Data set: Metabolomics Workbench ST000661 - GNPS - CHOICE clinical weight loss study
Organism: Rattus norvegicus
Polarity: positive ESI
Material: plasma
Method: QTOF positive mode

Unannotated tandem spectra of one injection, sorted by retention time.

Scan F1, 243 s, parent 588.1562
strong (>30%): 135.0609 326.9636 403.0349 415.0344 465.0497 477.0542
medium (5-30%): 73.0483 197.0759 388.9843 394.0839 415.0612 481.0713 481.0889 493.0939 553.1173 553.1506 571.1364
weak (<5%): 341.0205

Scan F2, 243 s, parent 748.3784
strong (>30%): 748.3806
medium (5-30%): 184.0751 378.1946 542.2094
weak (<5%): 83.0545 184.0518 184.0686 486.1603

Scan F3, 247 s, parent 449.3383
strong (>30%): 59.0634 116.9675 195.0357 244.8246 255.0071 431.0171
medium (5-30%): 326.9605 346.9365 388.9641 431.3232 447.8194 449.3416
weak (<5%): 273.0166

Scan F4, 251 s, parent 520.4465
strong (>30%): 520.4429
medium (5-30%): 59.0635 184.0738 194.0784 195.0351 502.3532 502.4272
weak (<5%): 104.1073 133.0860 236.1255 279.2307 460.3740 460.3897 462.3919 502.3255 502.3706 503.3045 503.3323

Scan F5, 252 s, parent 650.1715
strong (>30%): 135.0620 197.0781 326.9654 388.9847 477.0553 539.0720 555.0970 650.1757
medium (5-30%): 344.9794 402.9861 465.0001 477.0032 539.0097 615.0804 631.9893 632.1701 633.1100 633.1526

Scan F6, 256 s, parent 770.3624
strong (>30%): 770.3573
medium (5-30%): 596.9816 658.9905 659.0204 675.0391
weak (<5%): 147.0431 165.0265 238.0214 353.1863 576.3440 632.1719 674.2240 735.0753 735.2281 752.3367

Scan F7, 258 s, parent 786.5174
strong (>30%): 786.5163
medium (5-30%): 184.0724
weak (<5%): 59.0638 59.0721 59.0794 355.0753 579.5377 616.1804 616.1965 645.4750 661.0610 662.2094 683.2998 691.1431 726.3762 726.4028 726.4231 768.5444

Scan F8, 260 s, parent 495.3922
strong (>30%): 495.3878
medium (5-30%): 217.0130 301.0879 435.1775 449.3631
weak (<5%): 59.0634 259.0646 286.9357 301.1431 301.1725 390.9661 391.0016 435.0053

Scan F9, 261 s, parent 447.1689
strong (>30%): 195.0344 447.1707
medium (5-30%): 59.0625 117.0094 147.0239 253.0896 371.0738 391.1079 431.0872
weak (<5%): 116.9678 147.1136 223.0647 259.0143 341.0146 361.0900 371.0645 386.9059 417.1603

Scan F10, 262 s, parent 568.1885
strong (>30%): 237.0772 371.1054 519.1367 568.1941
medium (5-30%): 195.0346 223.0672 267.0004 281.0543 326.9565 355.0677 355.0850 373.0636 374.0717 415.0353 503.1042 503.1219
weak (<5%): 285.0043 372.0644

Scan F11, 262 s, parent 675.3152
strong (>30%): 617.1790 675.3158
medium (5-30%): 615.1812 616.1772
weak (<5%): 135.0640 441.9920 469.1772 476.9809 498.1538 522.9694 544.1503 557.1677 558.1580 571.1962 599.0375 615.2234 617.2285 619.0154

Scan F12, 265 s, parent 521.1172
strong (>30%): 207.0307 223.0634 281.0500
medium (5-30%): 209.0144 297.0818 299.0625 326.9669 503.1039
weak (<5%): 195.0347 382.9602

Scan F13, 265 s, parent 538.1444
strong (>30%): 207.0316 223.0632 281.0512
medium (5-30%): 297.0846 299.0624 503.1061 521.1138 538.1434
weak (<5%): 209.0134 225.0440 225.0527 326.9682 415.0426 503.1342

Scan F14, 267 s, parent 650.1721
strong (>30%): 135.0628 326.9647 477.0525 539.0637 555.0999 650.1735
medium (5-30%): 197.0780 388.9823 403.0342 465.0438 615.0711 621.1796 632.1728
weak (<5%): 450.9852 454.9737 465.0834 632.0192 632.3749

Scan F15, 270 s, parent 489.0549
strong (>30%): 195.0378 400.9909 429.0367 452.9736 459.0214
medium (5-30%): 73.0533 116.9670 232.9775 294.9995 372.2671 429.0863

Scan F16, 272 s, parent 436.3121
strong (>30%): 376.2919 436.3095
medium (5-30%): 125.0650 226.1163 295.1874 324.2269 366.2693 376.2788 394.2934
weak (<5%): 234.1892 353.1969

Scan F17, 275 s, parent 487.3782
strong (>30%): 427.0122 445.3681 487.3791
medium (5-30%): 151.0759 165.0904 179.0659 232.9832 324.9051 427.3542
weak (<5%): 146.8717 163.1105 177.0938 191.1093 195.0357 223.0977 324.9225 399.3618 469.3586

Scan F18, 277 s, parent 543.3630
strong (>30%): 543.3694
medium (5-30%): 226.0128 502.3224 508.3344 525.4647 526.1213
weak (<5%): 225.0126 226.0585 254.0475 283.0528 357.1621 483.3507 520.3392 541.6568

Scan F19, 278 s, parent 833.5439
strong (>30%): 833.5414
medium (5-30%): 219.1726 592.2689 648.3299 704.4075 773.4216
weak (<5%): 163.1126 184.0782 362.1797 486.2236 498.1419 522.1556 542.2971 593.4584 638.1490 685.2075 704.3689 770.5095

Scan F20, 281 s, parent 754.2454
strong (>30%): 621.3213 694.3829 737.2483
medium (5-30%): 59.0625 87.0823 116.1089 133.9812 429.0754 621.3544 643.2658 694.0351 710.2308

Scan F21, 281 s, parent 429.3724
strong (>30%): 165.0916 429.3769
medium (5-30%): 205.1260 235.0655 371.0505
weak (<5%): 137.0972 177.0878 191.1137 193.0178 324.9908

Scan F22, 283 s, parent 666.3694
strong (>30%): 621.3105 666.3687
medium (5-30%): 509.1854 565.2483
weak (<5%): 335.1774 433.1522 453.1228

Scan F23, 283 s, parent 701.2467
strong (>30%): 643.2928 701.2541
medium (5-30%): 355.0671 371.1076 433.1579 621.3103 684.2505
weak (<5%): 161.0944 223.0520 297.0822 300.0681 445.1134 453.1234 509.1902 643.3312

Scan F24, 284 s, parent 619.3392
strong (>30%): 453.1188 560.1752

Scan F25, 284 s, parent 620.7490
strong (>30%): 453.1227 509.1873 565.2510
medium (5-30%): 215.1444 223.0534 271.2072 279.1146 335.1779 433.1531 602.4807
weak (<5%): 184.0753 213.1633 241.0626 241.1943 243.1770 377.0892 397.0606 510.1879

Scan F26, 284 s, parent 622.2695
strong (>30%): 454.1263 509.1855 510.1890 566.2516
medium (5-30%): 223.0521 224.0550 271.2060 272.2095 279.1149 280.1183 335.1778 336.1811 397.0587 433.1542 434.1569 453.1224 565.2480 620.3420

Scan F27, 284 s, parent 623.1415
strong (>30%): 454.1265 510.1886 511.1891 566.2498 567.2523
medium (5-30%): 223.0520 224.0558 272.2090 279.1144 280.1186 335.1784 336.1806 337.1858 433.1537 434.1577 453.1240 455.1278 509.1861

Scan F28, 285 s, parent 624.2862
strong (>30%): 511.1916 512.1933 568.2552
medium (5-30%): 223.0515 224.0556 225.0579 272.2082 279.1140 280.1180 281.1201 336.1812 337.1854 338.1844 454.1274 455.1284 456.1320 510.1879 567.2570

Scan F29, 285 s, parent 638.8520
strong (>30%): 509.1861 621.3118
medium (5-30%): 223.0520 279.1150 335.1771 453.1242 565.2488 622.3182
weak (<5%): 271.2056 397.0611

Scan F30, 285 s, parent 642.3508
strong (>30%): 625.3197
medium (5-30%): 456.1313 509.1772 512.1948 513.2020 569.2559 624.3337 642.3509
weak (<5%): 223.0493 281.1183 455.1294 511.1917 568.2574

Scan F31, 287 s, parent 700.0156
strong (>30%): 184.0739 684.0150
medium (5-30%): 86.0973 124.9920 184.1016 297.1068 341.0256 601.5111 640.1744

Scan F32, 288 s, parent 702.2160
strong (>30%): 223.0637 281.0515 341.0187 355.0709 371.1019 429.0895 445.1208 702.2141
medium (5-30%): 207.0322 266.9994 297.0828 315.0936 519.1387 667.1772 685.1860
weak (<5%): 463.1300 503.1069 651.1448

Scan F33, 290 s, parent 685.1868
strong (>30%): 454.9782 490.9504 644.2996
medium (5-30%): 195.0353 223.0628 341.0165 355.0674 428.0230 429.1225 430.0932 445.1176 452.9791 617.1748 630.9984 648.9962 667.1699 667.2216
weak (<5%): 342.0205

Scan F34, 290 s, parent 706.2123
strong (>30%): 706.2131
medium (5-30%): 283.0490 343.0143 345.0118 356.0657 357.0680 358.0719 359.0693 371.1043 372.1016 373.0992 374.1048 375.0987 431.0855 433.0867 447.1175 449.1137 671.1704

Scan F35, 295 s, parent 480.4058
strong (>30%): 403.3571 445.3649 463.3808 480.4015
medium (5-30%): 137.0592 167.0697 168.0830 174.1516 193.1194 337.3420 385.3463 417.3743 427.3537 439.3544
weak (<5%): 151.0782 319.3269 417.3945 420.1110

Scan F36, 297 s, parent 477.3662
strong (>30%): 59.0640 400.9832 417.1607 445.3703 477.3676
medium (5-30%): 59.0739 116.9652 177.0877 195.0377 427.3544 447.3259
weak (<5%): 161.1526 193.0796 265.2231

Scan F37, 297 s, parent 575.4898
strong (>30%): 558.4657
medium (5-30%): 195.0364 292.2023 575.4954
weak (<5%): 475.4101 515.3491

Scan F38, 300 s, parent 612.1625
strong (>30%): 281.0516 297.0829 355.0691 371.1015 612.1696
medium (5-30%): 207.0301 223.0634 266.9955 267.0069 299.0626 357.0636 461.9638 499.1097 535.9617 551.9979 552.0384 595.1360 595.1604

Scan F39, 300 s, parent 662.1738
strong (>30%): 400.9850 477.0507 489.0602 539.0687 567.1144 662.1803
medium (5-30%): 135.0616 326.9619 419.0036 551.0762 602.0259 618.1541 627.1298
weak (<5%): 403.0378 462.9944 463.0100 487.4957 489.0262

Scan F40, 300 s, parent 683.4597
strong (>30%): 623.3149 683.4626
medium (5-30%): 504.1046 566.2443 622.3312
weak (<5%): 59.0623 147.0854 195.0349 196.0389 281.0465 282.0465 511.1921 567.2551

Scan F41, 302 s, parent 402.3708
strong (>30%): 257.0023 257.0275 300.9914 367.3337 385.3482
medium (5-30%): 83.0871 131.0839 159.1203 342.0997

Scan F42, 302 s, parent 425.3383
strong (>30%): 425.3356
medium (5-30%): 195.0338 407.2540
weak (<5%): 155.0074 165.0909 231.2488 340.0390

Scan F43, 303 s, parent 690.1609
strong (>30%): 417.0341 507.0783 630.1895 639.0937 655.1242
medium (5-30%): 147.0639 195.0366 207.0369 281.0511 357.0664 400.9809 402.0117 402.9771 476.9966 490.0511 491.0452 630.1534 690.1543

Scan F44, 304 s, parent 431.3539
strong (>30%): 195.0352 237.0831
medium (5-30%): 116.9681 134.9791 431.3528
weak (<5%): 152.9863 167.0709 207.0973 371.0618

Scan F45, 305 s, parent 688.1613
strong (>30%): 184.0729 653.1281 688.1628
medium (5-30%): 147.0641 281.0532 355.0687 371.1029 400.9787 415.0324 415.0463 415.0548 456.0112 475.0070 489.0743 494.0219 505.0989 549.0311 637.0880

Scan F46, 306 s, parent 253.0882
strong (>30%): 59.0640 116.9685 195.0361
medium (5-30%): 134.9787 253.0905
weak (<5%): 88.9387 114.9518 152.9890

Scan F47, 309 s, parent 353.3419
strong (>30%): 69.0728 232.9806 292.9999 353.3420
medium (5-30%): 116.9715 127.0875 146.8723 148.8899 250.9927 285.2761
weak (<5%): 121.1027 166.0820 195.0382 198.1310 293.0275

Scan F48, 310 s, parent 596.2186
strong (>30%): 281.0518 355.0704 503.1113 519.1384 596.2204
medium (5-30%): 147.0678 221.0838 223.0632 266.9952 297.0821 299.0657 326.9604 341.0224 357.0611 371.1002 402.1937 415.0350 445.1161

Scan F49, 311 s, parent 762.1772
strong (>30%): 355.0714 371.1035 400.9829 415.0384 474.9967 489.0577 563.0781 579.1171 727.1409 762.1860
medium (5-30%): 147.0669 221.0862 429.0853 431.0867 505.0816 711.1084 727.1819 745.1625

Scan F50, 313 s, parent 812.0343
strong (>30%): 618.0050 618.1821 812.0372
medium (5-30%): 441.9877 617.1808
weak (<5%): 184.0723 339.8848 515.9075 575.9669 616.0349 617.2187 723.5469

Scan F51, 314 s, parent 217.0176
strong (>30%): 217.0165
weak (<5%): 59.0623 98.9748 200.1096

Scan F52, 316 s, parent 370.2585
strong (>30%): 162.9461 262.2503 370.2580
medium (5-30%): 136.9313 361.2534
weak (<5%): 118.9208

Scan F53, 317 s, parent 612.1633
strong (>30%): 223.0628 281.0512 297.0828 355.0701 612.1649
medium (5-30%): 207.0314 266.9994 299.0623 371.1027 373.0800 595.1382
weak (<5%): 265.0193

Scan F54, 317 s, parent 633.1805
strong (>30%): 498.1541 571.1799 633.1773
medium (5-30%): 207.0301 223.0650 266.9963 281.0509 355.0690 473.1496 555.1636 556.1511 560.2115 573.1361 574.1699 615.1379 615.1791 616.1772 618.3748

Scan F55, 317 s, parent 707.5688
strong (>30%): 707.5663
medium (5-30%): 524.4968 648.4954
weak (<5%): 184.0743 494.4893 500.4893 518.4901 690.4096

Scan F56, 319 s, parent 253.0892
strong (>30%): 59.0640 116.9682 195.0357
medium (5-30%): 134.9798 253.0901
weak (<5%): 88.9380 114.9512 152.9892

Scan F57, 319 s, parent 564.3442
strong (>30%): 219.1726 346.1770 564.3434
medium (5-30%): 260.1678 370.0459 457.1660
weak (<5%): 195.0318 201.0565 203.1421 217.1559 219.2041 372.0757

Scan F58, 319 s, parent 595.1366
strong (>30%): 281.0503 297.0813 355.0689
medium (5-30%): 207.0350 223.0615 266.9965 280.1920 299.0585 371.0972 373.0786 401.1925 401.2099 430.9707 595.1314
weak (<5%): 281.0746

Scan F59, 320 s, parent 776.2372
strong (>30%): 355.0702 371.1028 776.2318
medium (5-30%): 281.0491 297.0834 341.0179 389.1120 415.0276 429.0866 445.1238 503.1082 716.0810 741.1962
weak (<5%): 147.0656 184.0736 299.0573 503.1321 519.1317

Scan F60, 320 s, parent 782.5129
strong (>30%): 782.5154
medium (5-30%): 184.0734 219.1726 260.1657 346.1782 564.3452 641.5195 724.5440
weak (<5%): 217.1571 303.1712 599.4978 665.4574 665.4691 722.3002 722.4708 723.4797 723.5442 780.0696

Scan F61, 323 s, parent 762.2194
strong (>30%): 355.0699 762.2162
medium (5-30%): 223.0640 267.0005 281.0508 299.0630 341.0155 371.1016 400.9848 415.0378 429.0891 445.1227 489.0563 503.1099 711.1149 727.1251 727.1556
weak (<5%): 297.0825

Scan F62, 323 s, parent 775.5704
strong (>30%): 775.5765
medium (5-30%): 184.0730 715.4595
weak (<5%): 124.9969 185.0861 355.0659 445.2094 715.4935 716.4275 757.4902 757.5827 773.0176 773.1240 773.1539

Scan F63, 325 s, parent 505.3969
strong (>30%): 505.3915
medium (5-30%): 59.0625 137.0598 167.0700 195.0324 281.0474 415.0393 427.3565 463.3646
weak (<5%): 59.0875 97.0991 209.0757 209.1052 432.3658 445.3680 445.3879

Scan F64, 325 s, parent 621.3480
strong (>30%): 621.3466
medium (5-30%): 279.1163 427.0115 509.1833 565.2473 603.0264
weak (<5%): 195.0363 223.0533 225.0665 239.0831 243.1753 271.2074 324.9080 335.1810 397.0560 415.1794 453.1204 619.3980

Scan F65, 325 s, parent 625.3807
strong (>30%): 195.0355 625.3801
medium (5-30%): 116.9680 431.3515 432.0817
weak (<5%): 339.2901 431.1046

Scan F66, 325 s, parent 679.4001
strong (>30%): 59.0627 232.9874 618.2058 619.1826

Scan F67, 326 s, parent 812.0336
strong (>30%): 617.1763 618.0012 618.1783 812.0306
medium (5-30%): 184.0736 255.1403 441.9846 442.0007 531.9094 616.1708 617.2053 618.0259

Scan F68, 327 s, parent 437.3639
strong (>30%): 419.3471 437.3625
medium (5-30%): 59.0605 116.9689 195.0317 323.1199
weak (<5%): 59.0670 201.0475

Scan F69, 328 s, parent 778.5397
strong (>30%): 281.0512 283.0483 341.0177 343.0158 355.0704 356.0706 357.0682 371.1014 372.1024 373.1003 429.0884 431.0875 445.1202 446.1208 447.1187 505.1060 743.1960 778.5348

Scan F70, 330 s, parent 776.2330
strong (>30%): 281.0515 341.0187 355.0706 371.1017 429.0893 445.1205 503.1082 741.1957 776.2340
medium (5-30%): 207.0323 223.0635 266.9995 297.0827 389.1122 415.0373 519.1393
weak (<5%): 147.0653 221.0841

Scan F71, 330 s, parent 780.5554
strong (>30%): 283.0493 343.0161 355.0702 356.0711 357.0692 358.0690 359.0673 371.1015 372.1031 373.1003 374.1000 375.0985 431.0872 447.1202 449.1181 505.1066 507.1036 745.1948

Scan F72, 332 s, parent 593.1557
strong (>30%): 355.0704
medium (5-30%): 221.0832 265.0171 266.9995 281.0517 593.1602
weak (<5%): 133.0198 400.9970

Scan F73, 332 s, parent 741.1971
strong (>30%): 281.0513 341.0185 429.0905 503.1084 741.1978
medium (5-30%): 147.0643 184.0745 207.0322 221.0851 266.9999 299.0651 326.9662 355.0717 415.0376 725.1653
weak (<5%): 295.1035 359.0417 519.1396

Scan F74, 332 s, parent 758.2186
strong (>30%): 184.0733 758.2245
medium (5-30%): 281.0492 341.0217 355.0739 415.0423 429.0869 503.1094 754.5266
weak (<5%): 124.9969 221.0861 663.0409
